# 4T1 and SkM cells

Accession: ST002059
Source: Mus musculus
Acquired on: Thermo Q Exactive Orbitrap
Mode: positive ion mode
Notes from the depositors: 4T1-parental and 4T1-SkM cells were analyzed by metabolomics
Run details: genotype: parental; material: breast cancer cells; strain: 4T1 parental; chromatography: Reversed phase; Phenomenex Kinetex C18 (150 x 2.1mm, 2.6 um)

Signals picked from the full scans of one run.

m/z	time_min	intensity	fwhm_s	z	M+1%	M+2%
235.000	0.31	1.9e4	17	-	-	-
155.987	0.31	1.8e4	17	-	-	-
184.003	0.31	1.7e4	3	-	-	-
104.008	0.32	1.8e4	4	-	-	-
226.159	0.32	1.8e4	7	-	-	-
201.148	0.32	2.0e4	15	-	-	-
120.102	0.32	1.8e4	15	-	-	-
151.937	0.32	1.7e4	11	-	-	-
110.522	0.33	3.0e5	8	-	-	-
146.039	0.33	2.1e4	7	-	-	-
127.050	0.33	2.0e4	16	-	-	-
123.545	0.34	2.8e4	11	-	-	-
104.107	0.34	2.7e4	6	-	-	-
103.034	0.34	2.1e4	3	-	-	-
135.117	0.34	2.0e4	18	-	-	-
198.091	0.34	1.5e4	3	-	-	-
133.105	0.34	2.7e4	30	-	-	-
121.072	0.34	2.5e4	11	-	-	-
142.070	0.34	2.1e4	3	-	-	-
75.100	0.34	2.1e4	10	-	-	-
392.287	0.34	2.0e4	19	-	-	-
172.169	0.34	1.9e4	12	-	-	-
163.075	0.34	1.8e4	11	-	-	-
331.915	0.34	1.7e4	3	-	-	-
128.118	0.35	2.4e4	5	-	-	-
117.055	0.35	2.1e4	3	-	-	-
119.086	0.35	1.7e4	9	-	-	-
76.076	0.35	1.7e4	3	-	-	-
124.112	0.35	1.6e4	2	-	-	-
224.988	0.35	1.8e4	7	-	-	-
100.024	0.35	1.7e4	3	-	-	-
93.015	0.35	1.6e4	5	-	-	-
118.065	0.36	1.6e4	5	-	-	-
103.532	0.37	2.2e4	11	-	-	-
109.515	0.37	2.5e4	3	-	-	-
235.169	0.37	2.2e4	13	-	-	-
81.014	0.38	2.6e4	17	-	-	-
174.112	0.38	1.7e4	8	-	-	-
193.122	0.38	1.6e4	2	-	-	-
223.169	0.39	2.3e4	5	-	-	-
117.028	0.39	1.9e4	2	-	-	-
117.934	0.39	1.7e4	2	-	-	-
119.014	0.40	2.0e4	5	-	-	-
127.087	0.40	1.9e4	4	-	-	-
146.039	0.40	1.7e4	2	-	-	-
152.017	0.40	1.5e4	4	-	-	-
101.509	0.40	1.3e4	3	-	-	-
284.266	0.40	1.3e4	2	-	-	-
194.118	0.41	2.0e4	5	-	-	-
111.092	0.41	1.7e4	4	-	-	-
183.945	0.41	1.5e4	3	-	-	-
209.946	0.41	1.4e4	2	-	-	-
129.055	0.42	2.8e4	7	-	-	-
94.547	0.42	2.5e4	12	-	-	-
142.991	0.42	1.5e4	5	-	-	-
130.509	0.42	2.7e4	9	-	-	-
103.039	0.42	2.3e4	10	-	-	-
126.091	0.42	1.7e4	7	-	-	-
141.978	0.43	5.0e4	14	-	-	-
177.957	0.43	2.1e4	25	-	-	-
215.983	0.43	2.1e4	6	-	-	-
179.064	0.43	2.0e4	3	-	-	-
116.966	0.43	1.9e4	14	-	-	-
178.086	0.43	1.9e4	9	-	-	-
184.112	0.43	1.8e4	6	-	-	-
142.959	0.43	1.8e4	7	-	-	-
160.973	0.43	1.6e4	4	-	-	-
253.179	0.43	1.6e4	2	-	-	-
215.164	0.43	1.5e4	3	-	-	-
164.067	0.44	2.2e4	8	-	-	-
111.080	0.44	2.2e4	7	-	-	-
109.515	0.44	1.6e4	5	-	-	-
209.042	0.44	1.5e4	3	-	-	-
89.035	0.44	1.5e4	4	-	-	-
86.026	0.44	1.9e4	6	-	-	-
112.520	0.45	2.9e4	13	-	-	-
163.002	0.45	2.0e4	8	-	-	-
128.042	0.46	2.1e4	13	-	-	-
152.036	0.46	1.6e4	3	-	-	-
175.036	0.46	1.6e4	9	-	-	-
284.266	0.47	1.7e4	4	-	-	-
303.058	0.47	1.6e4	2	-	-	-
195.100	0.47	1.4e4	3	-	-	-
177.007	0.47	2.0e4	18	-	-	-
124.112	0.49	2.2e4	3	-	-	-
193.989	0.49	2.1e4	8	-	-	-
205.086	0.49	1.7e4	4	-	-	-
154.086	0.49	1.5e4	4	-	-	-
150.091	0.49	1.4e4	3	-	-	-
139.049	0.49	1.9e4	11	-	-	-
90.020	0.49	1.8e4	7	-	-	-
194.118	0.49	1.8e4	6	-	-	-
100.024	0.49	1.7e4	6	-	-	-
170.958	0.50	2.0e4	10	-	-	-
100.014	0.50	1.7e4	6	-	-	-
117.934	0.50	1.7e4	4	-	-	-
110.522	0.50	2.7e5	4	-	-	-
129.054	0.50	2.8e4	4	-	-	-
140.068	0.50	2.2e4	29	-	-	-
112.029	0.50	1.7e4	4	-	-	-
146.039	0.50	1.7e4	4	-	-	-
209.946	0.50	1.5e4	4	-	-	-
142.967	0.50	1.4e4	4	-	-	-
223.169	0.51	2.4e4	7	-	-	-
127.087	0.51	2.3e4	6	-	-	-
392.287	0.51	2.2e4	3	-	-	-
123.545	0.51	2.1e4	3	-	-	-
140.002	0.51	1.8e4	11	-	-	-
115.087	0.51	1.8e4	6	-	-	-
126.091	0.51	1.7e4	3	-	-	-
190.002	0.51	1.6e4	5	-	-	-
142.034	0.51	1.5e4	2	-	-	-
117.102	0.52	1.6e4	2	-	-	-
121.072	0.52	2.3e4	10	-	-	-
269.247	0.52	2.1e4	15	-	-	-
152.071	0.52	1.8e4	14	-	-	-
197.117	0.52	1.8e4	10	-	-	-
91.528	0.52	1.8e4	4	-	-	-
215.164	0.52	1.7e4	3	-	-	-
170.117	0.52	1.6e4	13	-	-	-
119.086	0.52	1.6e4	3	-	-	-
85.040	0.52	1.5e4	5	-	-	-
108.958	0.52	1.5e4	6	-	-	-
112.037	0.52	1.3e4	3	-	-	-
159.962	0.53	2.1e4	15	-	-	-
211.039	0.53	1.9e4	8	-	-	-
146.053	0.53	1.8e4	7	-	-	-
70.514	0.53	1.6e4	5	-	-	-
331.916	0.53	1.6e4	4	-	-	-
297.242	0.54	1.6e4	6	-	-	-
110.522	0.54	2.3e5	3	-	-	-
117.027	0.55	2.3e4	2	-	-	-
81.014	0.56	2.5e4	3	-	-	-
140.082	0.56	1.9e4	7	-	-	-
233.470	0.57	8.9e4	2	-	-	-
251.928	0.57	6.5e4	3	-	-	-
221.962	0.57	4.6e4	3	-	-	-
71.073	0.57	1.0e5	3	-	-	-
215.459	0.57	6.7e4	2	-	-	-
178.991	0.58	4.1e5	3	2	17	-
166.991	0.58	3.4e5	3	-	-	-
116.524	0.58	2.8e5	2	-	-	-
74.088	0.58	1.9e5	3	-	-	-
224.465	0.58	1.5e5	3	-	-	-
102.617	0.58	1.3e5	4	-	-	-
181.996	0.58	1.3e5	2	-	-	-
165.983	0.58	1.1e5	3	-	-	-
143.975	0.58	8.5e4	3	-	-	-
238.462	0.58	6.6e4	2	-	-	-
124.977	0.58	5.8e4	2	-	-	-
292.426	0.58	5.5e4	3	-	-	-
280.931	0.58	5.4e4	2	-	-	-
193.504	0.58	4.9e4	2	-	-	-
79.586	0.58	4.9e4	3	-	-	-
212.957	0.58	4.5e4	2	-	-	-
200.996	0.58	4.1e5	2	-	-	-
125.964	0.58	3.5e5	3	-	-	-
68.993	0.58	3.3e5	1	-	-	-
72.937	0.58	2.6e5	1	-	-	-
201.991	0.58	2.6e5	2	-	-	-
125.530	0.58	2.3e5	3	-	-	-
85.586	0.58	1.9e5	3	-	-	-
235.959	0.58	1.7e5	3	2	38	-
215.979	0.58	1.6e5	2	-	-	-
191.001	0.58	1.5e5	3	-	-	-
168.999	0.58	1.4e5	2	-	-	-
169.006	0.58	9.9e4	2	-	-	-
113.007	0.58	9.7e4	2	-	-	-
90.007	0.58	8.6e4	2	-	-	-
160.964	0.58	8.5e4	1	-	-	-
172.018	0.58	7.2e4	3	-	-	-
115.979	0.58	6.6e4	2	-	-	-
247.968	0.58	6.0e4	2	-	-	-
193.930	0.58	5.9e4	2	-	-	-
85.590	0.58	5.8e4	2	-	-	-
124.956	0.58	5.1e4	2	-	-	-
202.509	0.58	5.0e4	3	-	-	-
169.997	0.58	3.9e4	2	-	-	-
88.509	0.59	2.1e5	2	-	-	-
130.533	0.59	1.9e5	3	-	-	-
109.524	0.59	1.7e5	2	-	-	-
98.016	0.59	1.1e5	2	-	-	-
184.485	0.59	9.8e4	2	-	-	-
196.993	0.59	7.2e4	2	-	-	-
224.996	0.59	6.7e4	1	-	-	-
137.000	0.59	6.0e4	2	-	-	-
194.021	0.59	4.5e4	2	-	-	-
149.940	0.59	4.3e5	2	-	-	-
185.983	0.59	3.8e5	2	-	-	-
112.967	0.59	3.8e5	2	-	-	-
171.034	0.59	3.8e5	3	-	-	-
176.013	0.59	3.7e5	3	-	-	-
114.558	0.59	3.6e5	3	-	-	-
197.001	0.59	3.5e5	2	-	-	-
100.011	0.59	3.4e5	2	-	-	-
90.948	0.59	3.4e5	2	-	-	-
91.542	0.59	3.3e5	2	-	-	-
99.010	0.59	3.1e5	2	-	-	-
87.004	0.59	2.9e5	2	-	-	-
155.974	0.59	2.9e5	3	-	-	-
212.011	0.59	2.7e5	2	-	-	-
131.534	0.59	2.5e5	2	-	-	-
140.962	0.59	2.4e5	2	-	-	-
117.959	0.59	2.4e5	2	-	-	-
305.899	0.59	2.3e5	2	-	-	-
111.984	0.59	2.3e5	3	-	-	-
318.886	0.59	2.3e5	2	-	-	-
96.961	0.59	2.2e5	2	-	-	-
169.977	0.59	2.2e5	2	-	-	-
95.545	0.59	2.1e5	2	-	-	-
117.028	0.59	2.0e5	2	-	-	-
100.932	0.59	1.9e5	2	-	-	-
234.956	0.59	1.8e5	2	-	-	-
155.987	0.59	1.8e5	2	-	-	-
114.971	0.59	1.7e5	2	-	-	-
132.975	0.59	1.6e5	2	-	-	-
158.972	0.59	1.6e5	2	-	-	-
151.937	0.59	1.6e5	2	-	-	-
285.893	0.59	1.4e5	2	-	-	-
112.520	0.59	1.3e5	1	-	-	-
331.914	0.59	1.2e5	2	-	-	-
326.920	0.59	1.1e5	2	-	-	-
133.927	0.59	1.1e5	2	-	-	-
187.964	0.59	1.1e5	2	-	-	-
173.985	0.59	1.1e5	2	-	-	-
177.980	0.59	1.1e5	2	-	-	-
108.517	0.59	1.0e5	2	-	-	-
247.467	0.59	1.0e5	3	-	-	-
233.966	0.59	9.9e4	2	-	-	-
182.033	0.59	9.0e4	2	-	-	-
107.517	0.59	8.8e4	2	-	-	-
165.051	0.59	8.4e4	1	-	-	-
114.961	0.59	8.3e4	2	-	-	-
130.977	0.59	8.2e4	2	-	-	-
75.092	0.59	7.6e4	4	-	-	-
135.992	0.59	7.3e4	1	-	-	-
300.920	0.59	7.2e4	2	-	-	-
207.985	0.59	7.0e4	2	-	-	-
246.862	0.59	6.7e4	1	-	-	-
320.883	0.59	6.6e4	2	-	-	-
179.991	0.59	5.6e4	2	-	-	-
170.041	0.59	5.6e4	2	-	-	-
303.921	0.59	5.3e4	3	-	-	-
194.975	0.59	5.1e4	2	-	-	-
194.059	0.59	4.1e4	2	-	-	-
105.520	0.60	4.0e5	2	-	-	-
153.993	0.60	4.0e5	2	-	-	-
157.974	0.60	3.9e5	2	-	-	-
296.965	0.60	3.8e5	2	1	24	16
97.968	0.60	3.7e5	2	-	-	-
192.062	0.60	3.7e5	2	-	-	-
247.943	0.60	3.5e5	2	-	-	-
255.938	0.60	3.5e5	2	-	-	-
104.008	0.60	3.4e5	2	-	-	-
158.986	0.60	3.2e5	2	-	-	-
169.046	0.60	3.2e5	2	-	-	-
217.989	0.60	2.7e5	2	-	-	-
271.916	0.60	2.6e5	2	-	-	-
90.008	0.60	2.6e5	1	-	-	-
118.035	0.60	2.5e5	2	-	-	-
102.022	0.60	2.4e5	2	-	-	-
90.507	0.60	2.3e5	2	-	-	-
111.522	0.60	2.3e5	2	-	-	-
113.017	0.60	2.1e5	2	-	-	-
71.029	0.60	2.1e5	2	-	-	-
101.025	0.60	2.0e5	2	-	-	-
199.029	0.60	1.9e5	3	-	-	-
199.996	0.60	1.9e5	2	-	-	-
176.030	0.60	1.7e5	2	-	-	-
74.530	0.60	1.7e5	2	-	-	-
74.032	0.60	1.5e5	2	-	-	-
190.979	0.60	1.5e5	2	-	-	-
118.942	0.60	1.5e5	2	-	-	-
312.943	0.60	1.4e5	2	-	-	-
273.949	0.60	1.3e5	1	-	-	-
164.030	0.60	1.3e5	2	-	-	-
65.575	0.60	1.3e5	3	-	-	-
246.090	0.60	1.2e5	3	-	-	-
91.505	0.60	1.2e5	2	-	-	-
84.038	0.60	1.2e5	2	-	-	-
89.008	0.60	1.1e5	2	-	-	-
276.896	0.60	9.9e4	2	-	-	-
132.531	0.60	9.6e4	2	-	-	-
187.046	0.60	9.3e4	2	-	-	-
183.982	0.60	9.1e4	2	-	-	-
143.981	0.60	8.7e4	2	-	-	-
161.030	0.60	8.7e4	2	-	-	-
105.003	0.60	8.3e4	2	-	-	-
192.976	0.60	8.1e4	2	-	-	-
159.017	0.60	7.5e4	2	-	-	-
275.938	0.60	7.2e4	2	-	-	-
135.970	0.60	6.0e4	2	-	-	-
188.979	0.60	5.2e4	2	-	-	-
147.113	0.60	1.9e5	2	-	-	-
226.012	0.60	7.8e4	2	-	-	-
73.084	0.60	3.5e4	4	-	-	-
220.934	0.61	3.9e5	1	-	-	-
168.147	0.61	3.1e5	1	-	-	-
170.961	0.61	2.3e5	3	-	-	-
302.899	0.61	1.8e5	1	-	-	-
408.919	0.62	3.7e5	1	-	-	-
270.977	0.62	3.4e5	1	-	-	-
147.162	0.62	3.0e5	2	-	-	-
544.893	0.62	2.1e5	1	-	-	-
132.987	0.62	9.4e4	2	-	-	-
650.850	0.62	3.9e5	1	-	-	-
582.862	0.62	3.9e5	2	-	-	-
89.107	0.62	2.2e5	4	-	-	-
301.141	0.62	1.3e5	4	-	-	-
554.854	0.63	2.7e5	1	-	-	-
160.969	0.63	1.3e5	2	-	-	-
139.048	0.63	1.2e5	4	-	-	-
167.068	0.63	7.2e4	4	-	-	-
426.829	0.63	3.2e5	1	-	-	-
166.934	0.63	2.7e5	4	-	-	-
144.952	0.63	1.8e5	7	-	-	-
82.026	0.63	1.6e5	4	-	-	-
65.019	0.63	1.4e5	3	-	-	-
193.131	0.63	1.2e5	4	-	-	-
195.099	0.63	1.0e5	4	-	-	-
205.957	0.63	8.8e4	2	-	-	-
410.835	0.64	3.2e5	1	-	-	-
364.829	0.64	2.3e5	1	-	-	-
182.902	0.64	1.4e5	5	-	-	-
246.867	0.64	3.7e5	2	-	-	-
270.891	0.64	2.9e5	2	-	-	-
306.850	0.64	2.8e5	1	-	-	-
472.808	0.64	2.6e5	1	-	-	-
358.843	0.64	2.5e5	1	-	-	-
516.744	0.65	3.9e5	1	-	-	-
526.773	0.65	3.9e5	1	-	-	-
404.821	0.65	3.8e5	1	-	-	-
304.826	0.65	3.3e5	2	-	-	-
278.875	0.65	3.1e5	2	-	-	-
348.814	0.65	3.0e5	1	-	-	-
534.735	0.65	3.0e5	2	-	-	-
346.862	0.65	2.2e5	1	-	-	-
410.787	0.65	2.0e5	2	-	-	-
292.852	0.65	2.0e5	1	-	-	-
360.840	0.65	1.6e5	1	-	-	-
364.809	0.65	1.6e5	1	-	-	-
476.756	0.65	1.5e5	1	-	-	-
480.746	0.65	1.4e5	4	-	-	-
538.705	0.65	9.1e4	2	-	-	-
576.700	0.65	4.2e5	1	-	-	-
524.707	0.65	3.6e5	2	-	-	-
520.738	0.65	3.5e5	1	-	-	-
408.769	0.65	3.1e5	1	-	-	-
578.697	0.65	3.0e5	1	-	-	-
350.811	0.65	2.8e5	1	-	-	-
582.666	0.65	2.7e5	1	-	-	-
522.710	0.65	2.6e5	2	-	-	-
512.706	0.65	2.6e5	2	-	-	-
454.747	0.65	2.6e5	1	-	-	-
468.745	0.65	2.5e5	1	-	-	-
526.704	0.65	2.5e5	1	-	-	-
466.728	0.65	2.5e5	1	-	-	-
634.659	0.65	2.5e5	1	-	-	-
584.662	0.65	2.3e5	1	-	-	-
406.772	0.65	2.3e5	1	-	-	-
642.621	0.65	1.8e5	1	-	-	-
580.669	0.65	1.3e5	1	-	-	-
598.661	0.65	1.2e5	2	-	-	-
226.862	0.65	1.1e5	1	-	-	-
596.664	0.65	9.1e4	2	-	-	-
328.802	0.66	4.0e5	2	-	-	-
560.636	0.66	3.9e5	1	-	-	-
456.699	0.66	3.6e5	1	-	-	-
298.818	0.66	3.6e5	3	-	-	-
284.841	0.66	3.4e5	4	-	-	-
400.738	0.66	3.4e5	1	-	-	-
342.779	0.66	3.2e5	2	-	-	-
458.696	0.66	3.2e5	1	-	-	-
614.601	0.66	3.1e5	1	-	-	-
123.972	0.66	3.1e5	2	-	-	-
356.777	0.66	3.1e5	3	-	-	-
112.896	0.66	3.1e5	2	-	-	-
396.744	0.66	2.7e5	1	-	-	-
156.877	0.66	2.7e5	2	-	-	-
179.933	0.66	2.6e5	2	-	-	-
454.703	0.66	2.5e5	1	-	-	-
514.658	0.66	2.4e5	1	-	-	-
270.843	0.66	2.1e5	1	-	-	-
128.068	0.66	1.9e5	1	-	-	-
240.859	0.66	1.9e5	4	-	-	-
640.625	0.66	1.8e5	1	-	-	-
181.930	0.66	1.6e5	2	-	-	-
164.910	0.66	1.6e5	1	-	-	-
504.675	0.66	1.5e5	1	-	-	-
482.743	0.66	1.3e5	4	-	-	-
416.732	0.66	1.2e5	2	-	-	-
386.808	0.66	1.2e5	3	-	-	-
228.037	0.66	1.1e5	2	-	-	-
638.628	0.66	1.1e5	2	-	-	-
114.893	0.66	1.0e5	1	-	-	-
78.031	0.66	9.4e4	3	-	-	-
656.620	0.66	8.6e4	2	-	-	-
444.766	0.66	8.6e4	2	-	-	-
600.658	0.66	8.1e4	3	-	-	-
658.617	0.66	7.9e4	2	-	-	-
